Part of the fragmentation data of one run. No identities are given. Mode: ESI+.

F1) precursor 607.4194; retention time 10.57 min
pic 385.430 / 3 | pic 471.474 / 3 | pic 483.388 / 3 | pic 494.371 / 3 | pic 505.484 / 2 | pic 521.283 / 2 | pic 523.488 / 3 | pic 539.303 / 15 | pic 547.457 / 3 | pic 549.351 / 8 | pic 551.274 / 13 | pic 561.715 / 3 | pic 571.524 / 7 | pic 575.437 / 2 | pic 579.467 / 3 | pic 588.844 / 14 | pic 589.511 / 100 | pic 590.501 / 7

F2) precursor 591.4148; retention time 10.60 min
pic 145.028 / 6 | pic 146.032 / 3 | pic 177.054 / 100 | pic 178.058 / 51 | pic 179.060 / 10 | pic 591.414 / 38

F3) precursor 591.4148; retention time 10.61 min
pic 145.040 / 14 | pic 146.036 / 6 | pic 177.058 / 100 | pic 177.985 / 45 | pic 178.988 / 5 | pic 251.056 / 17 | pic 252.072 / 11 | pic 396.360 / 4 | pic 516.419 / 5 | pic 572.434 / 4 | pic 573.464 / 4

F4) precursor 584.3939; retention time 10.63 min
pic 243.166 / 2 | pic 379.113 / 3 | pic 380.268 / 3 | pic 393.304 / 4 | pic 411.244 / 16 | pic 433.351 / 4 | pic 435.465 / 4 | pic 443.334 / 2 | pic 444.348 / 3 | pic 460.394 / 3 | pic 461.396 / 5 | pic 479.345 / 12 | pic 481.349 / 3 | pic 482.473 / 3 | pic 497.487 / 2 | pic 498.518 / 9 | pic 499.355 / 100 | pic 500.460 / 2 | pic 515.443 / 4 | pic 516.380 / 15 | pic 523.365 / 3 | pic 527.431 / 2 | pic 528.388 / 3 | pic 548.451 / 3 | pic 549.416 / 3 | pic 565.499 / 7 | pic 566.508 / 24 | pic 567.375 / 23

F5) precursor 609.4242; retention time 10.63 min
pic 385.268 / 2 | pic 415.231 / 2 | pic 417.278 / 2 | pic 483.286 / 2 | pic 485.218 / 5 | pic 493.346 / 2 | pic 496.380 / 4 | pic 507.355 / 3 | pic 523.292 / 4 | pic 525.429 / 3 | pic 539.398 / 2 | pic 541.331 / 13 | pic 549.521 / 3 | pic 551.467 / 11 | pic 553.371 / 8 | pic 563.520 / 3 | pic 565.388 / 3 | pic 567.583 / 4 | pic 573.504 / 11 | pic 574.536 / 3 | pic 577.378 / 3 | pic 581.432 / 4 | pic 590.769 / 11 | pic 591.447 / 100 | pic 592.412 / 5

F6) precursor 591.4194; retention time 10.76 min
pic 145.028 / 6 | pic 146.031 / 3 | pic 177.054 / 100 | pic 178.058 / 54 | pic 179.059 / 12 | pic 591.415 / 20

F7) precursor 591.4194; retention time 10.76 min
pic 144.968 / 16 | pic 145.986 / 8 | pic 176.976 / 100 | pic 177.980 / 51 | pic 178.968 / 9 | pic 251.044 / 16 | pic 252.025 / 10 | pic 253.052 / 2 | pic 396.445 / 4 | pic 516.401 / 4 | pic 572.471 / 5 | pic 573.466 / 12

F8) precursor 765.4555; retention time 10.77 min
pic 176.998 / 100 | pic 311.102 / 30 | pic 349.099 / 4 | pic 353.182 / 14 | pic 395.352 / 4 | pic 409.175 / 3 | pic 427.273 / 4 | pic 437.411 / 4 | pic 571.439 / 9 | pic 589.469 / 93 | pic 590.518 / 8 | pic 631.478 / 7 | pic 639.439 / 4 | pic 641.418 / 11 | pic 649.519 / 5 | pic 663.505 / 3 | pic 673.679 / 3 | pic 691.529 / 14 | pic 697.500 / 8 | pic 705.438 / 9 | pic 707.500 / 7 | pic 709.494 / 7 | pic 719.585 / 3 | pic 729.654 / 11 | pic 733.630 / 4 | pic 746.758 / 27 | pic 747.636 / 75 | pic 748.712 / 5

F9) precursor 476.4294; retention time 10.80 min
pic 221.251 / 3 | pic 305.210 / 6 | pic 334.343 / 3 | pic 353.058 / 3 | pic 357.248 / 3 | pic 364.341 / 3 | pic 375.252 / 3 | pic 391.346 / 2 | pic 393.305 / 5 | pic 395.080 / 10 | pic 406.362 / 4 | pic 407.319 / 2 | pic 409.303 / 3 | pic 413.445 / 3 | pic 417.317 / 3 | pic 419.287 / 6 | pic 420.298 / 19 | pic 421.295 / 8 | pic 430.360 / 3 | pic 431.351 / 6 | pic 432.281 / 3 | pic 440.392 / 10 | pic 441.327 / 11 | pic 444.367 / 4 | pic 448.486 / 3 | pic 457.455 / 15 | pic 458.428 / 100 | pic 459.347 / 53

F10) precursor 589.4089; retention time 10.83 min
pic 144.968 / 14 | pic 176.982 / 100 | pic 251.017 / 10 | pic 395.292 / 2 | pic 515.473 / 3 | pic 570.525 / 3 | pic 571.490 / 8

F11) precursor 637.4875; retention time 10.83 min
pic 213.077 / 2 | pic 217.081 / 10 | pic 330.197 / 7 | pic 421.313 / 7 | pic 520.438 / 13 | pic 538.382 / 100 | pic 539.006 / 3 | pic 569.360 / 3 | pic 581.415 / 2 | pic 609.492 / 3 | pic 619.458 / 13

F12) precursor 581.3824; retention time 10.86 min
pic 95.085 / 29 | pic 107.085 / 25 | pic 109.101 / 27 | pic 133.101 / 30 | pic 135.117 / 54 | pic 203.179 / 30 | pic 221.080 / 26 | pic 231.174 / 40 | pic 275.127 / 32 | pic 289.142 / 46 | pic 291.158 / 41 | pic 293.138 / 28 | pic 305.137 / 34 | pic 307.152 / 29 | pic 343.189 / 31 | pic 355.190 / 31 | pic 359.185 / 67 | pic 361.201 / 32 | pic 373.200 / 36 | pic 377.195 / 37 | pic 389.195 / 43 | pic 439.247 / 27 | pic 441.262 / 30 | pic 457.259 / 33 | pic 495.309 / 34 | pic 513.322 / 28 | pic 563.371 / 40 | pic 581.389 / 100

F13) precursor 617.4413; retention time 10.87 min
pic 144.959 / 14 | pic 176.999 / 100 | pic 204.977 / 3 | pic 251.047 / 36 | pic 375.311 / 2 | pic 423.368 / 9 | pic 425.306 / 3 | pic 441.497 / 3 | pic 481.301 / 5 | pic 493.328 / 6 | pic 529.369 / 2 | pic 531.377 / 6 | pic 543.478 / 2 | pic 547.378 / 3 | pic 549.401 / 22 | pic 559.516 / 3 | pic 561.313 / 5 | pic 571.521 / 2 | pic 573.491 / 2 | pic 581.501 / 7 | pic 589.481 / 2 | pic 598.655 / 7 | pic 599.518 / 80 | pic 600.542 / 3 | pic 608.289 / 3

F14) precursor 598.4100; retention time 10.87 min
pic 350.303 / 3 | pic 394.186 / 3 | pic 410.363 / 3 | pic 445.282 / 3 | pic 469.462 / 3 | pic 479.331 / 9 | pic 495.345 / 4 | pic 496.509 / 3 | pic 512.623 / 6 | pic 513.353 / 41 | pic 514.371 / 5 | pic 529.467 / 3 | pic 530.344 / 14 | pic 535.380 / 3 | pic 538.471 / 4 | pic 540.384 / 3 | pic 542.354 / 4 | pic 552.457 / 4 | pic 553.485 / 5 | pic 561.797 / 3 | pic 562.423 / 8 | pic 563.402 / 9 | pic 566.420 / 3 | pic 570.449 / 4 | pic 579.513 / 16 | pic 580.470 / 100 | pic 581.390 / 34 | pic 589.030 / 3

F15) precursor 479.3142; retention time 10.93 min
pic 309.222 / 2 | pic 325.194 / 5 | pic 341.199 / 23 | pic 343.217 / 2 | pic 353.229 / 2 | pic 357.166 / 5 | pic 369.215 / 3 | pic 371.229 / 7 | pic 377.251 / 4 | pic 395.228 / 22 | pic 405.237 / 3 | pic 411.236 / 4 | pic 419.305 / 2 | pic 423.254 / 7 | pic 433.327 / 3 | pic 435.327 / 3 | pic 437.278 / 4 | pic 443.352 / 8 | pic 451.270 / 5 | pic 461.274 / 100 | pic 462.289 / 3

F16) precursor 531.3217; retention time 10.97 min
pic 245.182 / 16 | pic 419.273 / 7 | pic 457.312 / 3 | pic 463.373 / 5 | pic 475.297 / 100 | pic 512.679 / 4 | pic 513.397 / 20

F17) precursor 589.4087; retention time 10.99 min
pic 144.957 / 16 | pic 176.968 / 100 | pic 250.998 / 12 | pic 395.389 / 3 | pic 475.267 / 2 | pic 515.393 / 3 | pic 533.337 / 4 | pic 545.342 / 3 | pic 553.420 / 3 | pic 570.473 / 9 | pic 571.411 / 26

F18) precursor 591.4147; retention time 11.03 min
pic 95.085 / 4 | pic 109.101 / 4 | pic 121.101 / 2 | pic 123.117 / 2 | pic 145.028 / 6 | pic 146.032 / 3 | pic 151.038 / 4 | pic 177.054 / 100 | pic 178.058 / 55 | pic 179.059 / 12 | pic 195.065 / 2 | pic 591.418 / 12

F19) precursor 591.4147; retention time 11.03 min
pic 144.978 / 3 | pic 176.997 / 16 | pic 177.993 / 7 | pic 411.332 / 3 | pic 523.448 / 3 | pic 532.612 / 8 | pic 533.391 / 100 | pic 535.332 / 2 | pic 546.491 / 2 | pic 555.581 / 3 | pic 572.475 / 9 | pic 573.467 / 30 | pic 574.491 / 6

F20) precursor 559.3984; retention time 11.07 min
pic 119.019 / 3 | pic 146.961 / 100 | pic 221.019 / 9 | pic 395.346 / 7 | pic 491.314 / 7 | pic 503.377 / 4 | pic 523.441 / 4 | pic 540.456 / 8 | pic 541.463 / 29

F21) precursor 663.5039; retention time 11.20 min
pic 213.065 / 2 | pic 217.076 / 5 | pic 330.239 / 5 | pic 331.223 / 4 | pic 447.433 / 3 | pic 448.395 / 6 | pic 546.563 / 5 | pic 547.481 / 15 | pic 551.422 / 3 | pic 552.454 / 2 | pic 563.949 / 4 | pic 564.698 / 25 | pic 565.496 / 100 | pic 607.581 / 3 | pic 608.432 / 12 | pic 628.591 / 2 | pic 636.550 / 4 | pic 645.847 / 4 | pic 646.587 / 21 | pic 647.403 / 8

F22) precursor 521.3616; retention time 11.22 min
pic 329.140 / 10 | pic 341.155 / 4 | pic 385.214 / 14 | pic 397.179 / 11 | pic 451.287 / 3 | pic 453.266 / 100 | pic 465.266 / 4 | pic 503.411 / 14

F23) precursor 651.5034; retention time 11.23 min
pic 227.105 / 3 | pic 231.139 / 15 | pic 344.272 / 11 | pic 421.362 / 11 | pic 439.340 / 3 | pic 520.421 / 7 | pic 524.398 / 3 | pic 534.515 / 12 | pic 537.494 / 3 | pic 538.458 / 50 | pic 552.403 / 100 | pic 553.019 / 3 | pic 583.391 / 4 | pic 623.457 / 6 | pic 632.618 / 2 | pic 633.504 / 16

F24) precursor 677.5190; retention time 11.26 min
pic 227.127 / 3 | pic 245.122 / 13 | pic 358.262 / 10 | pic 433.345 / 9 | pic 451.325 / 2 | pic 536.380 / 2 | pic 546.428 / 15 | pic 564.416 / 100 | pic 565.149 / 2 | pic 609.403 / 2 | pic 619.437 / 3 | pic 641.639 / 3 | pic 649.522 / 4 | pic 658.597 / 3 | pic 659.550 / 20

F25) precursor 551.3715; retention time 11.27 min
pic 95.085 / 8 | pic 135.117 / 18 | pic 275.127 / 15 | pic 277.143 / 20 | pic 289.143 / 9 | pic 293.138 / 100 | pic 329.173 / 9 | pic 339.194 / 15 | pic 341.175 / 16 | pic 343.190 / 16 | pic 347.184 / 19 | pic 357.205 / 22 | pic 359.184 / 32 | pic 393.241 / 9 | pic 395.257 / 16 | pic 397.237 / 18 | pic 409.236 / 19 | pic 415.247 / 41 | pic 427.247 / 33 | pic 447.288 / 10 | pic 463.320 / 8 | pic 464.290 / 10 | pic 465.299 / 28 | pic 483.309 / 65 | pic 495.310 / 12 | pic 515.350 / 9 | pic 533.360 / 28 | pic 551.368 / 97

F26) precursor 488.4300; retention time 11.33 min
pic 433.268 / 100 | pic 453.403 / 5 | pic 469.415 / 13 | pic 470.402 / 46 | pic 471.379 / 13

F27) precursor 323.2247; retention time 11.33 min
pic 83.083 / 4 | pic 125.101 / 3 | pic 151.172 / 6 | pic 160.893 / 2 | pic 165.069 / 2 | pic 167.107 / 2 | pic 193.134 / 3 | pic 195.172 / 3 | pic 199.090 / 3 | pic 201.213 / 3 | pic 203.124 / 4 | pic 211.234 / 3 | pic 221.163 / 8 | pic 223.233 / 5 | pic 235.112 / 4 | pic 237.196 / 2 | pic 239.302 / 2 | pic 251.151 / 3 | pic 253.195 / 4 | pic 255.133 / 2 | pic 265.309 / 4 | pic 267.140 / 10 | pic 277.152 / 7 | pic 281.199 / 7 | pic 287.285 / 10 | pic 291.193 / 6 | pic 305.230 / 100 | pic 314.336 / 4

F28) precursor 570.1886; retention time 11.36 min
pic 325.249 / 3 | pic 332.270 / 4 | pic 365.252 / 3 | pic 371.087 / 10 | pic 372.059 / 6 | pic 373.080 / 24 | pic 483.460 / 2 | pic 484.414 / 3 | pic 501.114 / 6 | pic 502.311 / 8 | pic 505.010 / 4 | pic 521.071 / 100 | pic 533.567 / 2 | pic 534.487 / 4 | pic 551.472 / 18 | pic 552.496 / 38 | pic 553.551 / 3

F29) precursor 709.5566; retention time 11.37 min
pic 553.903 / 2 | pic 565.430 / 12 | pic 569.443 / 2 | pic 583.420 / 4 | pic 585.561 / 4 | pic 589.341 / 4 | pic 607.531 / 4 | pic 621.574 / 2 | pic 626.935 / 3 | pic 633.522 / 9 | pic 640.537 / 3 | pic 641.421 / 12 | pic 649.607 / 4 | pic 650.814 / 5 | pic 651.517 / 43 | pic 653.422 / 6 | pic 655.568 / 2 | pic 663.552 / 5 | pic 664.542 / 7 | pic 665.504 / 6 | pic 672.614 / 3 | pic 673.560 / 13 | pic 674.604 / 4 | pic 677.604 / 5 | pic 690.674 / 20 | pic 691.603 / 100 | pic 692.637 / 6 | pic 709.562 / 50

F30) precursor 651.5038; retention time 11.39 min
pic 213.121 / 3 | pic 231.121 / 15 | pic 344.233 / 12 | pic 421.359 / 11 | pic 439.354 / 3 | pic 520.436 / 15 | pic 534.479 / 7 | pic 538.415 / 100 | pic 552.415 / 51 | pic 583.399 / 4 | pic 623.557 / 4 | pic 633.488 / 13

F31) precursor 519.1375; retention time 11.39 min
pic 95.085 / 3 | pic 109.100 / 3 | pic 123.117 / 4 | pic 135.117 / 2 | pic 137.133 / 3 | pic 145.101 / 2 | pic 147.065 / 24 | pic 149.045 / 30 | pic 167.053 / 2 | pic 207.032 / 2 | pic 221.084 / 12 | pic 223.063 / 5 | pic 225.042 / 2 | pic 281.050 / 100 | pic 299.061 / 34 | pic 326.965 / 23 | pic 331.048 / 3 | pic 341.016 / 13 | pic 344.975 / 8 | pic 345.065 / 2 | pic 359.027 / 4 | pic 387.111 / 4 | pic 401.130 / 6 | pic 407.080 / 7 | pic 415.036 / 17 | pic 449.304 / 3 | pic 463.143 / 29 | pic 500.444 / 4

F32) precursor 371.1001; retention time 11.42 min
pic 149.045 / 7 | pic 266.999 / 100 | pic 268.977 / 3 | pic 281.050 / 11 | pic 285.009 / 74 | pic 299.062 / 4 | pic 315.158 / 3 | pic 325.329 / 6 | pic 339.038 / 3 | pic 355.069 / 86

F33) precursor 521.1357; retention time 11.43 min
pic 171.008 / 2 | pic 227.201 / 5 | pic 228.193 / 3 | pic 263.115 / 4 | pic 281.028 / 18 | pic 281.991 / 13 | pic 282.998 / 32 | pic 299.000 / 4 | pic 301.044 / 5 | pic 329.234 / 6 | pic 341.227 / 5 | pic 385.217 / 13 | pic 397.299 / 8 | pic 417.131 / 2 | pic 451.475 / 3 | pic 453.303 / 85 | pic 465.235 / 3 | pic 485.480 / 3 | pic 502.447 / 4 | pic 503.432 / 28 | pic 505.039 / 100

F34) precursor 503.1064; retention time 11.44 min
pic 147.065 / 52 | pic 149.045 / 65 | pic 167.055 / 3 | pic 221.084 / 25 | pic 239.095 / 4 | pic 281.051 / 100 | pic 299.061 / 38 | pic 326.965 / 37 | pic 341.017 / 25 | pic 344.976 / 23 | pic 359.028 / 10 | pic 399.004 / 2 | pic 415.036 / 45

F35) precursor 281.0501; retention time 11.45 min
pic 135.139 / 3 | pic 137.161 / 3 | pic 156.193 / 2 | pic 170.939 / 2 | pic 179.111 / 3 | pic 197.134 / 2 | pic 225.045 / 26 | pic 239.194 / 3 | pic 245.208 / 28 | pic 246.281 / 8 | pic 262.158 / 8 | pic 263.187 / 100 | pic 264.182 / 23 | pic 265.018 / 3 | pic 266.997 / 4

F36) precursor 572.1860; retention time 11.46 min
pic 118.151 / 38 | pic 121.100 / 43 | pic 173.035 / 41 | pic 198.155 / 35 | pic 199.118 / 40 | pic 239.071 / 40 | pic 248.978 / 71 | pic 265.253 / 56 | pic 273.709 / 36 | pic 319.797 / 37 | pic 327.672 / 41 | pic 367.270 / 62 | pic 396.129 / 38 | pic 412.718 / 37 | pic 466.567 / 36 | pic 495.957 / 40 | pic 517.606 / 43 | pic 524.143 / 53 | pic 536.502 / 44 | pic 554.443 / 100

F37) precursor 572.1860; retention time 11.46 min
pic 371.105 / 3 | pic 372.120 / 2 | pic 373.200 / 16 | pic 374.124 / 8 | pic 375.147 / 16 | pic 521.394 / 4 | pic 523.087 / 100 | pic 536.466 / 4 | pic 553.495 / 18 | pic 554.494 / 40 | pic 555.382 / 3

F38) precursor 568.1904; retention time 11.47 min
pic 98.007 / 5 | pic 147.065 / 8 | pic 149.044 / 7 | pic 223.063 / 29 | pic 237.078 / 71 | pic 265.035 / 4 | pic 266.998 / 11 | pic 267.965 / 4 | pic 281.050 / 68 | pic 285.009 / 13 | pic 299.061 / 28 | pic 326.963 / 6 | pic 341.016 / 13 | pic 342.825 / 5 | pic 355.069 / 100 | pic 359.028 / 6 | pic 371.105 / 11 | pic 395.380 / 4 | pic 415.034 / 12 | pic 444.326 / 5 | pic 449.549 / 5 | pic 453.541 / 4

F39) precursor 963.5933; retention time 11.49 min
pic 283.145 / 8 | pic 311.172 / 14 | pic 424.315 / 16 | pic 451.441 / 11 | pic 469.451 / 6 | pic 495.359 / 6 | pic 513.365 / 93 | pic 540.436 / 2 | pic 614.482 / 27 | pic 632.483 / 16 | pic 653.549 / 2 | pic 723.509 / 2 | pic 761.526 / 33 | pic 779.489 / 28 | pic 800.674 / 3 | pic 816.610 / 4 | pic 834.574 / 3 | pic 874.044 / 4 | pic 874.660 / 23 | pic 892.583 / 100 | pic 893.357 / 3 | pic 918.675 / 3 | pic 935.672 / 47 | pic 945.628 / 41

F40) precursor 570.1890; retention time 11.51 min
pic 357.237 / 2 | pic 371.062 / 7 | pic 372.142 / 4 | pic 373.109 / 21 | pic 502.435 / 2 | pic 520.136 / 9 | pic 521.158 / 100 | pic 551.458 / 3 | pic 552.567 / 12

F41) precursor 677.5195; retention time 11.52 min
pic 227.127 / 5 | pic 231.109 / 17 | pic 245.134 / 8 | pic 344.229 / 14 | pic 358.283 / 6 | pic 433.340 / 6 | pic 447.366 / 12 | pic 465.369 / 3 | pic 546.429 / 17 | pic 560.440 / 13 | pic 564.416 / 98 | pic 565.184 / 2 | pic 578.422 / 100 | pic 579.128 / 2 | pic 619.450 / 3 | pic 649.579 / 6 | pic 658.692 / 5 | pic 659.544 / 18

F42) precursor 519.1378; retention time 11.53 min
pic 106.117 / 2 | pic 113.059 / 2 | pic 118.977 / 3 | pic 143.879 / 2 | pic 147.065 / 24 | pic 149.044 / 32 | pic 163.060 / 9 | pic 221.084 / 10 | pic 223.063 / 5 | pic 281.050 / 100 | pic 297.044 / 5 | pic 299.061 / 40 | pic 299.279 / 3 | pic 306.178 / 2 | pic 326.965 / 26 | pic 341.016 / 13 | pic 344.975 / 17 | pic 359.026 / 4 | pic 415.036 / 28 | pic 419.233 / 17 | pic 463.259 / 16 | pic 475.298 / 3 | pic 500.452 / 3

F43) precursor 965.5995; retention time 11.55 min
pic 283.100 / 8 | pic 311.086 / 13 | pic 312.105 / 9 | pic 424.252 / 11 | pic 425.232 / 13 | pic 451.326 / 6 | pic 452.355 / 9 | pic 513.328 / 54 | pic 514.292 / 70 | pic 515.298 / 36 | pic 614.410 / 9 | pic 615.487 / 19 | pic 616.443 / 15 | pic 633.500 / 10 | pic 634.449 / 9 | pic 762.540 / 18 | pic 763.496 / 29 | pic 780.541 / 16 | pic 781.520 / 22 | pic 875.655 / 11 | pic 876.596 / 30 | pic 892.865 / 6 | pic 893.750 / 41 | pic 894.596 / 100 | pic 936.716 / 13 | pic 937.646 / 51 | pic 946.642 / 14 | pic 947.617 / 60

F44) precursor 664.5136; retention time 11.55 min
pic 410.380 / 5 | pic 551.465 / 10 | pic 552.366 / 13 | pic 564.623 / 4 | pic 565.551 / 15 | pic 578.227 / 4 | pic 579.516 / 5 | pic 596.383 / 8 | pic 607.523 / 19 | pic 608.414 / 93 | pic 618.510 / 5 | pic 628.609 / 10 | pic 645.666 / 20 | pic 646.560 / 100 | pic 647.466 / 13

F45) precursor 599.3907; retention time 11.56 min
pic 219.067 / 8 | pic 275.145 / 37 | pic 291.130 / 7 | pic 297.169 / 8 | pic 315.186 / 54 | pic 331.188 / 33 | pic 333.126 / 7 | pic 359.245 / 15 | pic 371.264 / 23 | pic 387.264 / 62 | pic 391.194 / 33 | pic 399.237 / 26 | pic 431.349 / 7 | pic 455.318 / 46 | pic 457.358 / 6 | pic 463.310 / 19 | pic 475.408 / 20 | pic 497.405 / 7 | pic 513.396 / 9 | pic 514.377 / 11 | pic 522.338 / 8 | pic 523.398 / 11 | pic 530.739 / 10 | pic 531.403 / 74 | pic 563.515 / 12 | pic 580.530 / 19 | pic 581.467 / 100 | pic 582.383 / 12

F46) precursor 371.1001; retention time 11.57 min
pic 109.101 / 3 | pic 135.117 / 2 | pic 149.045 / 6 | pic 233.081 / 2 | pic 247.096 / 6 | pic 249.110 / 2 | pic 259.094 / 3 | pic 266.999 / 100 | pic 268.978 / 2 | pic 281.050 / 13 | pic 285.009 / 76 | pic 299.060 / 4 | pic 315.159 / 17 | pic 325.327 / 6 | pic 339.037 / 5 | pic 352.356 / 3 | pic 353.171 / 5 | pic 353.244 / 2 | pic 355.069 / 88

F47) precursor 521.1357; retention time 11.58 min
pic 281.037 / 18 | pic 282.108 / 11 | pic 283.100 / 24 | pic 285.236 / 4 | pic 299.083 / 4 | pic 301.008 / 5 | pic 329.219 / 6 | pic 385.305 / 8 | pic 397.273 / 10 | pic 417.091 / 10 | pic 419.284 / 3 | pic 421.419 / 3 | pic 435.299 / 3 | pic 451.283 / 3 | pic 452.265 / 5 | pic 453.310 / 93 | pic 453.984 / 4 | pic 461.491 / 4 | pic 464.445 / 6 | pic 465.400 / 6 | pic 475.554 / 3 | pic 485.544 / 8 | pic 489.421 / 7 | pic 493.383 / 3 | pic 502.554 / 12 | pic 503.458 / 77 | pic 504.487 / 14 | pic 505.151 / 100

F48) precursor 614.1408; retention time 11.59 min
pic 334.318 / 3 | pic 357.035 / 2 | pic 405.477 / 3 | pic 451.444 / 6 | pic 505.035 / 5 | pic 527.385 / 2 | pic 546.393 / 3 | pic 554.452 / 2 | pic 563.193 / 3 | pic 567.622 / 3 | pic 568.418 / 3 | pic 577.534 / 5 | pic 579.054 / 100 | pic 585.617 / 3 | pic 586.409 / 3 | pic 594.885 / 2 | pic 595.488 / 40 | pic 596.486 / 64 | pic 597.146 / 41

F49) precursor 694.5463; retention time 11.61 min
pic 524.454 / 3 | pic 548.454 / 3 | pic 568.444 / 2 | pic 625.655 / 3 | pic 626.475 / 5 | pic 634.510 / 2 | pic 635.515 / 3 | pic 636.505 / 12 | pic 638.488 / 3 | pic 649.454 / 2 | pic 650.547 / 3 | pic 658.579 / 11 | pic 659.554 / 5 | pic 662.538 / 3 | pic 666.645 / 5 | pic 676.531 / 100 | pic 677.484 / 14 | pic 694.557 / 42

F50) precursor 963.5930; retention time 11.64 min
pic 283.030 / 10 | pic 311.067 / 15 | pic 424.145 / 16 | pic 451.356 / 12 | pic 469.358 / 6 | pic 495.317 / 6 | pic 513.275 / 100 | pic 614.397 / 25 | pic 632.404 / 16 | pic 653.532 / 3 | pic 761.463 / 32 | pic 778.879 / 3 | pic 779.526 / 22 | pic 800.559 / 3 | pic 816.578 / 4 | pic 834.582 / 3 | pic 874.552 / 28 | pic 892.543 / 98 | pic 918.726 / 3 | pic 935.615 / 46 | pic 945.632 / 36

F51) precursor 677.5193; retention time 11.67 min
pic 213.089 / 2 | pic 231.099 / 17 | pic 344.207 / 12 | pic 447.357 / 14 | pic 465.347 / 3 | pic 546.406 / 15 | pic 560.405 / 7 | pic 564.415 / 100 | pic 578.447 / 52 | pic 649.468 / 6 | pic 659.426 / 7

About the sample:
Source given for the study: soil microbial community
MS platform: LTQ Orbitrap Velos Pro
Study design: Arid grassland soil was dried at 45 C for 7 days to simulate summer drought, then wet to 19% water content. The soil lipidome was profiled over the first 180 min after wet-up, compared with the dry soil at 0 min.
Method: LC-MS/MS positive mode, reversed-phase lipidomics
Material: arid grassland soil
Treatment: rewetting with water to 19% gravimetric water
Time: 90 min after wet-up
Dataset: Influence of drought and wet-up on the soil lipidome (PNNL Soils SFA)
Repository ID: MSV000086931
